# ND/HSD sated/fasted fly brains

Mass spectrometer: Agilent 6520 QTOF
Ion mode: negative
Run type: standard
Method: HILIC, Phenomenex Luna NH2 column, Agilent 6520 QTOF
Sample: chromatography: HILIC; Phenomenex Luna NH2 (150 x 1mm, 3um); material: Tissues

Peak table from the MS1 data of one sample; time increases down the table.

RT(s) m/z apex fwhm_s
1371 499.843 1.1e3 44
1371 378.993 9.4e2 29
1371 516.801 8.8e2 15
1371 786.754 5.9e2 56
1372 415.871 1.3e3 23
1372 254.955 9.1e2 57
1372 613.783 7.2e2 51
1372 390.864 6.3e2 23
1372 275.882 6.3e2 6
1373 165.137 6.3e2 14
1373 276.935 5.5e2 7
1373 285.045 5.4e2 12
1374 413.823 1.2e3 14
1374 276.881 6.9e2 8
1374 658.790 6.7e2 33
1374 700.789 6.3e2 8
1375 272.882 1.3e3 14
1375 354.859 8.1e2 7
1375 198.954 7.7e2 37
1375 372.969 7.5e2 15
1375 733.762 6.2e2 15
1376 353.858 1.0e3 34
1376 314.892 8.6e2 13
1377 595.790 8.1e2 8
1377 681.791 6.1e2 32
1378 176.980 7.4e2 30
1378 340.902 5.5e2 9
1379 276.931 7.3e2 14
1379 168.963 7.0e2 23
1379 208.071 7.0e2 14
1379 614.789 7.0e2 5
1379 348.857 5.3e2 9
1380 138.938 1.3e3 9
1380 212.915 1.1e3 33
1380 374.855 9.0e2 25
1381 700.797 6.9e2 64
1382 197.042 7.2e2 4
1383 150.939 1.1e3 24
1383 459.830 6.4e2 30
1383 516.805 5.7e2 9
1384 275.881 7.9e2 19
1384 431.835 7.5e2 28
1384 356.848 5.4e2 6
1385 287.913 6.9e2 11
1385 683.784 5.9e2 15
1385 373.861 5.4e2 50
1386 176.929 1.1e3 29
1387 716.767 6.8e2 8
1387 735.775 5.6e2 10
1388 762.761 5.4e2 40
1389 276.879 7.1e2 33
1389 492.798 6.0e2 34
1390 364.889 1.2e3 64
1390 596.809 1.1e3 47
1390 330.904 8.7e2 13
1390 255.234 6.9e2 10
1390 502.837 6.0e2 40
1390 431.840 5.5e2 5
1390 968.006 5.5e2 18
1391 458.918 1.0e3 8
1391 366.988 9.4e2 11
1391 291.087 6.6e2 9
1391 681.790 6.4e2 28
1392 398.949 1.2e3 9
1392 360.971 1.1e3 12
1392 432.837 6.7e2 21
1392 812.742 5.5e2 27
1392 538.803 5.5e2 57
1392 165.137 5.4e2 9
1392 464.944 5.2e2 4
1393 413.874 1.3e3 18
1393 501.839 1.2e3 55
1393 376.943 9.8e2 12
1393 554.817 8.6e2 50
1393 287.912 8.1e2 19
1393 332.896 6.7e2 7
1393 381.907 6.0e2 11
1393 733.777 6.0e2 8
1394 682.795 9.7e2 17
1394 143.107 6.8e2 10
1395 478.841 6.2e2 11
1395 329.030 5.8e2 26
1395 248.972 5.4e2 34
1396 956.980 8.2e2 12
1396 285.098 6.4e2 8
1396 621.826 5.8e2 36
1396 211.917 5.7e2 14
1396 120.039 5.4e2 12
1396 253.021 5.4e2 20
1397 550.775 5.7e2 5
1398 374.853 1.0e3 12
1398 554.815 9.6e2 16
1398 502.841 5.8e2 6
1398 330.849 5.7e2 13
1398 400.861 5.1e2 9
1398 484.880 5.1e2 8
1399 372.867 1.1e3 9
1399 235.921 5.6e2 21
1399 559.810 5.4e2 25
1400 254.906 1.2e3 30
1400 272.882 1.1e3 32
1400 312.981 5.1e2 20
1401 984.002 6.5e2 31
1401 718.758 5.3e2 17
1402 654.744 6.2e2 21
1402 435.082 5.6e2 17
1403 379.904 6.9e2 10
1404 174.058 5.8e2 21
1404 807.992 5.6e2 11
1405 196.905 1.2e3 19
1406 285.045 8.7e2 13
1406 593.773 6.1e2 9
1406 209.934 5.7e2 35
1406 717.761 5.3e2 10
1407 295.890 5.5e2 26
1407 762.761 5.5e2 8
1408 378.992 6.9e2 49
1409 413.855 1.3e3 10
1409 176.979 9.9e2 40
1409 134.972 8.8e2 22
1409 356.993 5.4e2 31
1410 630.798 7.4e2 11
1410 253.019 7.1e2 33
1411 432.830 8.6e2 76
1411 248.870 6.5e2 19
1411 320.883 6.2e2 13
1412 330.907 1.0e3 27
1412 345.012 9.0e2 9
1412 700.796 8.8e2 22
1412 622.820 7.8e2 51
1412 283.266 7.2e2 7
1412 337.064 6.4e2 16
1413 272.879 1.1e3 9
1413 330.902 1.0e3 8
1413 735.766 5.7e2 63
1414 152.932 7.1e2 22
1414 197.037 6.6e2 7
1414 289.908 5.4e2 24
1415 212.913 1.2e3 36
1415 208.071 8.0e2 33
1415 330.847 6.8e2 9
1415 275.016 6.4e2 12
1415 332.887 6.4e2 7
1415 317.892 6.2e2 22
1415 683.791 6.1e2 20
1415 356.848 6.0e2 30
1415 631.794 5.3e2 6
1415 701.803 5.3e2 15
1415 641.778 5.2e2 17
1416 491.799 6.1e2 46
1416 120.037 6.0e2 7
1416 521.843 5.3e2 9
1416 138.978 5.2e2 6
1417 176.930 1.2e3 52
1418 253.022 7.9e2 11
1418 379.905 7.0e2 20
1419 621.826 7.5e2 15
1419 287.910 6.3e2 11
1420 492.803 6.5e2 50
1420 400.860 6.4e2 29
1420 276.881 6.3e2 7
1421 212.916 1.0e3 11
1421 560.811 8.5e2 8
1421 424.562 5.9e2 16
1421 597.803 5.6e2 12
1421 392.851 5.3e2 18
1422 672.754 8.1e2 107
1423 435.083 5.2e2 14
1424 551.812 7.1e2 10
1425 196.908 1.3e3 5
1425 674.783 5.8e2 40
1425 736.768 5.2e2 48
1426 208.067 8.0e2 16
1426 550.766 7.4e2 35
1426 175.955 5.8e2 28
1427 275.880 8.7e2 34
1427 544.846 7.1e2 30
1427 254.951 6.6e2 7
1427 366.887 5.4e2 12
1428 177.040 7.3e2 9
1428 209.934 5.1e2 11
1429 196.904 1.2e3 12
1429 596.806 1.1e3 7
1429 152.935 5.6e2 12
1430 176.045 1.2e3 30
1430 233.039 8.3e2 7
1430 381.900 5.7e2 23
1430 332.888 5.7e2 12
1430 981.291 5.3e2 12
1430 171.139 5.2e2 42
1431 198.953 9.7e2 39
1431 630.795 8.3e2 23
1431 337.062 7.4e2 20
1431 184.986 7.3e2 10
1431 295.886 6.7e2 7
1431 285.050 6.1e2 8
1431 287.912 6.0e2 15
1431 252.920 6.0e2 12
1432 734.768 1.1e3 141
1432 362.050 6.9e2 25
1432 614.780 6.8e2 25
1432 195.938 6.2e2 26
1432 762.770 5.2e2 7
1433 388.056 1.1e3 5
1433 759.770 9.7e2 161
1433 744.083 9.2e2 21
1433 621.821 8.1e2 54
1433 345.009 7.0e2 24
1433 701.801 6.5e2 32
1434 374.851 1.2e3 10
1434 255.233 9.5e2 66
1434 640.781 9.4e2 87
1434 716.761 8.6e2 89
1434 388.545 7.3e2 9
1434 345.006 6.9e2 25
1435 699.793 7.9e2 49
1435 236.916 6.5e2 6
1435 276.878 6.4e2 20
1435 372.972 5.2e2 8
1436 374.856 1.3e3 42
1436 597.816 8.2e2 26
1436 292.086 7.8e2 10
1436 581.813 6.9e2 79
1436 285.047 6.3e2 7
1436 942.723 6.0e2 15
1437 622.822 1.1e3 55
1437 434.040 1.0e3 14
1437 252.923 8.8e2 62
1437 296.881 6.8e2 23
1437 787.760 6.6e2 7
1437 407.551 6.4e2 14
1437 863.743 5.1e2 14
1438 655.793 1.3e3 146
1438 637.786 1.1e3 152
1438 490.538 1.0e3 11
1438 838.743 8.1e2 44
1438 501.531 7.6e2 13
1438 673.066 6.4e2 13
1438 435.083 5.8e2 22
1438 910.042 5.2e2 13
1439 502.835 1.1e3 67
1439 520.524 9.1e2 9
1439 529.529 7.7e2 11
1439 728.155 7.4e2 19
1439 502.513 7.1e2 11
1439 423.536 6.9e2 14
1439 235.918 6.3e2 12
1439 736.776 5.9e2 21
1440 700.796 1.2e3 242
1440 541.499 7.0e2 15
1440 726.789 6.8e2 82
1440 550.504 6.2e2 12
1440 674.800 5.7e2 12
1441 550.767 1.0e3 59
1441 928.047 8.0e2 10
1441 453.534 7.3e2 11
1441 158.924 6.2e2 16
1441 399.098 5.9e2 16
1441 968.002 5.5e2 35
1442 639.783 1.3e3 300
1442 501.837 1.2e3 36
1442 260.921 1.1e3 6
1442 332.891 6.6e2 5
1442 491.803 6.4e2 53
1442 312.981 6.2e2 7
1442 544.844 5.9e2 41
1442 698.751 5.8e2 19
1443 690.761 8.0e2 24
1443 319.887 7.2e2 55
1443 357.879 5.2e2 20
1444 681.791 1.0e3 67
1444 197.038 7.7e2 57
1444 152.931 7.5e2 28
1444 295.885 6.8e2 8
1444 623.822 6.0e2 35
1444 452.825 5.4e2 11
1444 766.101 5.2e2 16
1445 254.908 1.3e3 15
1445 431.833 7.9e2 72
1445 254.953 7.9e2 10
1445 521.849 7.7e2 26
1445 559.808 6.7e2 110
1445 390.868 6.5e2 6
1445 174.057 5.9e2 38
1446 382.550 9.7e2 17
1446 191.020 9.3e2 12
1446 551.816 9.0e2 45
1446 317.892 7.2e2 26
1446 614.785 6.9e2 102
1446 604.809 6.0e2 21
1446 165.135 5.8e2 54
1447 314.893 1.3e3 15
1447 176.047 9.3e2 10
1447 198.953 9.1e2 22
1447 613.785 7.3e2 90
1447 733.771 5.6e2 14
1448 371.538 1.2e3 11
1448 596.805 1.2e3 8
1448 554.817 1.2e3 42
1448 516.806 9.0e2 17
1448 521.839 6.0e2 20
1448 285.097 5.2e2 45
1448 576.822 5.1e2 19
1449 478.835 8.7e2 39
1449 630.791 8.2e2 19
1449 837.740 5.3e2 37
1450 400.864 6.8e2 26
1450 726.786 6.4e2 48
1451 399.863 1.3e3 55
1451 658.791 1.2e3 72
1451 254.958 1.2e3 16
1451 762.762 7.1e2 52
1451 742.756 6.0e2 53
1451 804.766 5.4e2 74
1452 786.756 6.7e2 111
1453 691.976 8.8e2 156
1453 654.744 6.0e2 17
1454 176.044 1.1e3 15
1454 956.975 1.1e3 22
1454 275.879 9.7e2 29
1454 338.983 7.5e2 6
1454 630.797 7.4e2 18
1454 211.921 5.7e2 17
1454 805.765 5.3e2 86
1455 353.857 1.3e3 104
1455 285.046 9.2e2 12
1455 152.934 8.3e2 12
1455 432.834 8.0e2 7
1455 276.878 7.6e2 14
1455 708.774 7.2e2 181
1455 337.064 6.6e2 16
1455 698.752 6.5e2 15
1456 364.886 1.1e3 13
1456 198.955 7.9e2 11
1456 121.130 7.2e2 97
1456 175.955 6.3e2 9
1456 283.265 6.1e2 15
1457 501.838 1.2e3 77
1457 595.796 1.0e3 10
1457 374.854 1.0e3 20
1457 191.020 9.0e2 16
1457 254.953 7.6e2 4
1457 864.738 7.6e2 50
1457 492.798 5.7e2 13
1457 167.024 5.2e2 27
1457 673.764 5.2e2 28
1458 442.869 1.3e3 195
1458 150.938 1.3e3 15
1458 314.897 1.2e3 9
1458 595.786 1.2e3 24
1458 735.768 7.9e2 43
1458 838.745 7.3e2 76
1458 168.960 6.8e2 7
1458 640.787 6.7e2 22
1458 319.885 6.3e2 11
1458 312.984 6.2e2 9
1458 248.870 5.7e2 18
1458 350.852 5.6e2 11
1459 253.018 8.9e2 14
1459 208.068 7.8e2 17
1459 733.772 6.2e2 27
1459 255.237 6.2e2 8
1459 390.867 6.0e2 14
1460 683.785 8.1e2 8
1460 313.904 6.8e2 5
1460 340.898 5.4e2 8
1460 641.787 5.3e2 16
1461 348.857 6.8e2 16
1461 381.905 6.0e2 41
1461 216.914 5.8e2 11
1461 350.856 5.5e2 7
1461 177.038 5.2e2 8
1461 320.887 5.2e2 8
1462 272.881 1.2e3 92
1462 426.020 8.7e2 19
1462 254.958 7.3e2 9
1462 538.805 6.1e2 60
1462 275.016 5.1e2 10
1463 212.914 1.1e3 48
1463 1030.011 8.3e2 31
1464 197.041 6.9e2 4
1464 193.054 6.3e2 14
1464 654.748 5.9e2 29
1464 942.712 5.8e2 30
1466 761.760 7.7e2 19
1466 459.829 6.3e2 73
1466 736.769 5.6e2 54
1467 637.783 7.4e2 7
1469 314.895 9.9e2 7
1469 141.016 7.2e2 8
1470 233.047 9.1e2 7
1470 516.796 8.1e2 15
1470 374.857 7.5e2 6
1471 595.785 1.2e3 14
1472 314.891 1.0e3 13
1472 287.908 6.6e2 13
1472 623.817 6.0e2 6
1473 295.893 6.4e2 10
1473 366.886 5.6e2 10
1473 177.038 5.4e2 19
